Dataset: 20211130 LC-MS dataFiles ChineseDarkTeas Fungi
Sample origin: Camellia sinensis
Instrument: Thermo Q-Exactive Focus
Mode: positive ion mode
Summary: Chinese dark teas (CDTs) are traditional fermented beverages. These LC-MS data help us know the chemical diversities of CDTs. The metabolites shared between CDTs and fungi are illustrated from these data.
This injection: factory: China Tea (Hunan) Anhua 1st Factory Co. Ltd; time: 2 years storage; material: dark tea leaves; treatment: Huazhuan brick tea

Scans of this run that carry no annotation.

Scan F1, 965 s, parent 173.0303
80.993 5
97.008 7
99.003 33
100.112 5
104.009 5
122.019 78
132.004 22
145.035 2
150.014 100
173.031 7

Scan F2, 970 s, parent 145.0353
60.987 6
78.997 10
80.993 3
81.015 6
97.008 12
99.003 5
104.009 6
121.966 9
122.019 100
145.036 3

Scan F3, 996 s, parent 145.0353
60.987 7
62.929 13
72.009 3
78.997 5
81.015 4
97.008 6
100.112 12
104.009 5
121.966 24
122.019 100

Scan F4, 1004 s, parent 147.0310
64.928 3
78.997 3
97.008 10
99.003 5
106.004 3
122.019 2
123.965 6
124.015 100
142.026 17
147.031 12

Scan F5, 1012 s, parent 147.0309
64.928 5
78.997 3
97.008 10
99.004 5
106.005 3
119.086 3
123.965 10
124.015 100
142.026 19
147.031 14

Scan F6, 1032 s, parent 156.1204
59.032 7
62.990 4
77.042 40
81.001 4
87.063 5
93.037 10
105.073 100
115.094 4
128.089 10
133.105 27

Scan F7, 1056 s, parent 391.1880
68.076 9
80.916 10
174.037 9
194.018 10
200.112 10
274.139 10
299.698 9
346.912 10
348.381 10
391.187 100

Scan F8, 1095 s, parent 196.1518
61.011 21
73.047 22
75.026 7
79.021 7
81.070 19
91.058 100
105.073 10
107.053 10
173.136 84
196.153 11

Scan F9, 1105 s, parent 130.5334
68.994 3
72.937 4
77.999 25
87.004 100
90.948 2
96.009 9
113.964 31

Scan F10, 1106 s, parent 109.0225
62.037 3
67.054 5
70.942 4
77.001 15
86.007 100
96.033 3

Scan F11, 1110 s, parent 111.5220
52.954 14
54.955 16
88.004 100
89.002 97
97.010 70
100.011 40

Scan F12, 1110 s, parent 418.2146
205.101 19
218.109 22
219.117 48
233.133 31
244.127 8
277.159 62
325.136 28
351.153 100
369.162 77
418.215 52
